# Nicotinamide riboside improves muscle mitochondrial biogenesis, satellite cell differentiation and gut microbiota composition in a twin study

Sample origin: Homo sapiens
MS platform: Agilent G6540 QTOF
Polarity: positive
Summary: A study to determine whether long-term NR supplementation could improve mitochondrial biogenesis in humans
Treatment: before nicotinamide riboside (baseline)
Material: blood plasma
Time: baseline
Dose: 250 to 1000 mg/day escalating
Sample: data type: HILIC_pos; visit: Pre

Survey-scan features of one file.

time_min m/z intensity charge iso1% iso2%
3.35 1004.516 4.7e2 - - -
3.36 459.308 2.0e3 - - -
3.36 376.805 1.4e3 - - -
3.36 882.575 1.1e3 - - -
3.36 605.400 5.0e2 - - -
3.36 53.618 3.9e2 - - -
3.37 547.360 1.3e3 1 36 -
3.37 630.691 6.1e2 - - -
3.38 196.074 2.3e3 - - -
3.38 784.587 7.2e2 - - -
3.38 621.397 4.8e2 - - -
3.38 237.233 4.8e2 - - -
3.39 280.818 1.7e3 - - -
3.39 577.371 7.2e2 - - -
3.39 635.412 5.7e2 - - -
3.40 132.102 1.1e3 - - -
3.41 840.642 1.8e3 - - -
3.41 836.644 1.7e3 - - -
3.41 838.641 1.7e3 - - -
3.41 859.570 1.5e3 - - -
3.41 861.567 1.4e3 - - -
3.41 922.357 1.3e3 - - -
3.41 882.497 1.3e3 - - -
3.41 901.431 1.2e3 - - -
3.41 857.576 1.2e3 - - -
3.41 863.564 1.2e3 - - -
3.41 878.501 1.2e3 - - -
3.41 880.500 1.1e3 - - -
3.41 903.427 1.1e3 - - -
3.41 884.492 9.8e2 - - -
3.41 943.290 9.0e2 - - -
3.41 364.340 8.7e2 - - -
3.41 905.427 7.0e2 - - -
3.41 1231.869 6.7e2 - - -
3.41 920.362 6.7e2 - - -
3.41 129.101 6.5e2 - - -
3.41 968.207 6.2e2 - - -
3.41 210.161 5.0e2 - - -
3.41 312.323 4.7e2 - - -
3.41 262.253 4.2e2 - - -
3.42 1006.076 2.3e3 - - -
3.42 1010.070 2.2e3 - - -
3.42 1004.080 1.4e3 - - -
3.42 817.712 1.4e3 - - -
3.42 1012.067 1.2e3 - - -
3.42 987.144 1.2e3 - - -
3.42 55.989 1.2e3 - - -
3.42 815.715 1.1e3 - - -
3.42 924.356 1.1e3 - - -
3.42 966.218 9.1e2 - - -
3.42 964.219 9.1e2 - - -
3.42 708.347 8.0e2 - - -
3.42 1002.083 7.9e2 - - -
3.42 228.195 7.8e2 - - -
3.42 786.273 7.7e2 - - -
3.42 947.285 7.2e2 - - -
3.42 989.139 7.2e2 - - -
3.42 638.413 6.4e2 - - -
3.42 959.969 5.9e2 - - -
3.42 800.776 5.0e2 - - -
3.42 970.212 4.4e2 - - -
3.42 856.213 4.0e2 - - -
3.43 186.828 2.4e3 - - -
3.43 338.688 2.3e3 - - -
3.43 264.756 1.8e3 - - -
3.43 376.297 1.8e3 - - -
3.43 486.553 1.7e3 - - -
3.43 634.417 1.5e3 - - -
3.43 560.485 1.4e3 - - -
3.43 710.348 1.4e3 - - -
3.43 484.556 1.2e3 - - -
3.43 488.551 1.1e3 - - -
3.43 558.487 1.1e3 - - -
3.43 562.481 1.1e3 - - -
3.43 276.196 1.1e3 - - -
3.43 712.346 8.8e2 - - -
3.43 782.283 8.7e2 - - -
3.43 408.625 8.4e2 - - -
3.43 784.284 7.6e2 - - -
3.43 91.966 5.6e2 - - -
3.43 122.081 5.4e2 - - -
3.43 706.350 5.3e2 - - -
3.43 991.140 5.2e2 - - -
3.43 788.277 4.9e2 - - -
3.43 409.371 4.4e2 - - -
3.43 266.751 4.3e2 - - -
3.44 188.826 2.5e3 - - -
3.44 334.693 1.9e3 - - -
3.44 410.622 1.4e3 - - -
3.44 632.420 8.3e2 - - -
3.44 490.548 4.2e2 - - -
3.44 283.175 4.0e2 - - -
3.45 340.685 9.1e2 - - -
3.45 191.056 8.8e2 - - -
3.45 636.416 8.3e2 - - -
3.46 482.556 8.4e2 - - -
3.46 71.037 8.2e2 - - -
3.46 414.618 8.1e2 - - -
3.46 556.488 4.4e2 - - -
3.48 73.034 4.2e2 - - -
3.52 190.823 8.6e2 - - -
3.52 142.087 5.3e2 - - -
3.53 562.483 9.0e2 - - -
3.53 260.043 8.8e2 - - -
3.53 227.032 7.7e2 - - -
3.53 181.133 7.0e2 - - -
3.53 393.053 6.9e2 - - -
3.53 945.285 5.3e2 - - -
3.53 101.060 3.9e2 - - -
3.54 173.092 2.4e3 - - -
3.54 225.036 1.4e3 - - -
3.54 189.057 1.0e3 - - -
3.54 260.069 8.7e2 - - -
3.54 226.179 7.1e2 - - -
3.54 239.149 6.6e2 - - -
3.54 184.047 6.3e2 - - -
3.54 271.972 6.3e2 - - -
3.54 391.282 6.2e2 - - -
3.54 996.096 5.8e2 - - -
3.54 987.148 5.2e2 - - -
3.54 378.328 5.0e2 - - -
3.54 223.063 4.6e2 - - -
3.54 905.423 4.0e2 - - -
3.54 768.304 4.0e2 - - -
3.55 336.324 1.9e3 1 26 -
3.55 116.891 1.3e3 - - -
3.55 1008.073 9.2e2 - - -
3.55 366.373 8.8e2 - - -
3.55 1012.073 7.6e2 - - -
3.55 318.719 5.5e2 - - -
3.55 988.101 5.3e2 - - -
3.55 290.107 5.3e2 - - -
3.55 435.179 5.3e2 - - -
3.55 435.273 4.9e2 - - -
3.55 242.223 4.8e2 - - -
3.55 334.309 4.0e2 - - -
3.55 659.514 4.0e2 - - -
3.55 168.123 3.9e2 - - -
3.55 985.144 3.8e2 - - -
3.56 376.298 1.9e3 - - -
3.56 285.006 1.4e3 - - -
3.56 283.008 1.3e3 - - -
3.56 547.398 8.4e2 - - -
3.56 992.103 8.3e2 - - -
3.56 394.649 7.6e2 - - -
3.56 243.136 7.2e2 - - -
3.56 301.120 7.2e2 - - -
3.56 618.443 6.1e2 - - -
3.56 282.276 5.8e2 - - -
3.56 994.098 5.6e2 - - -
3.56 1004.078 5.5e2 - - -
3.56 466.582 4.5e2 - - -
3.56 615.088 4.3e2 - - -
3.56 620.438 4.0e2 - - -
3.56 548.505 3.8e2 - - -
3.57 337.143 1.8e3 - - -
3.57 496.339 8.4e2 - - -
3.57 1010.072 8.0e2 - - -
3.57 396.646 7.1e2 - - -
3.57 228.085 6.9e2 - - -
3.57 391.288 6.6e2 - - -
3.57 758.569 6.6e2 - - -
3.57 594.161 6.0e2 - - -
3.57 694.373 5.6e2 - - -
3.57 297.243 5.5e2 - - -
3.57 564.479 5.3e2 - - -
3.57 180.102 5.2e2 - - -
3.57 266.106 5.0e2 - - -
3.57 859.577 4.8e2 - - -
3.57 139.049 4.8e2 - - -
3.58 246.784 1.0e3 - - -
3.58 312.157 1.0e3 - - -
3.58 322.960 6.1e2 - - -
3.58 316.320 6.0e2 - - -
3.58 363.311 5.2e2 - - -
3.58 990.104 5.1e2 - - -
3.58 283.175 5.0e2 - - -
3.58 128.071 4.9e2 - - -
3.58 320.963 4.8e2 - - -
3.58 292.903 4.2e2 - - -
3.58 275.733 3.9e2 - - -
3.58 692.378 3.8e2 - - -
3.59 468.582 9.7e2 - - -
3.59 227.175 8.9e2 - - -
3.59 408.179 7.1e2 - - -
3.59 628.500 6.5e2 - - -
3.59 796.785 6.4e2 - - -
3.59 358.093 6.0e2 - - -
3.59 219.070 4.2e2 - - -
3.60 350.326 2.0e3 - - -
3.60 395.356 1.3e3 - - -
3.60 122.081 1.0e3 - - -
3.60 470.578 1.0e3 - - -
3.60 158.154 8.3e2 - - -
3.60 364.144 6.8e2 - - -
3.60 428.338 6.1e2 - - -
3.60 522.347 5.9e2 - - -
3.60 346.132 5.3e2 - - -
3.60 281.001 5.1e2 - - -
3.60 472.575 5.1e2 - - -
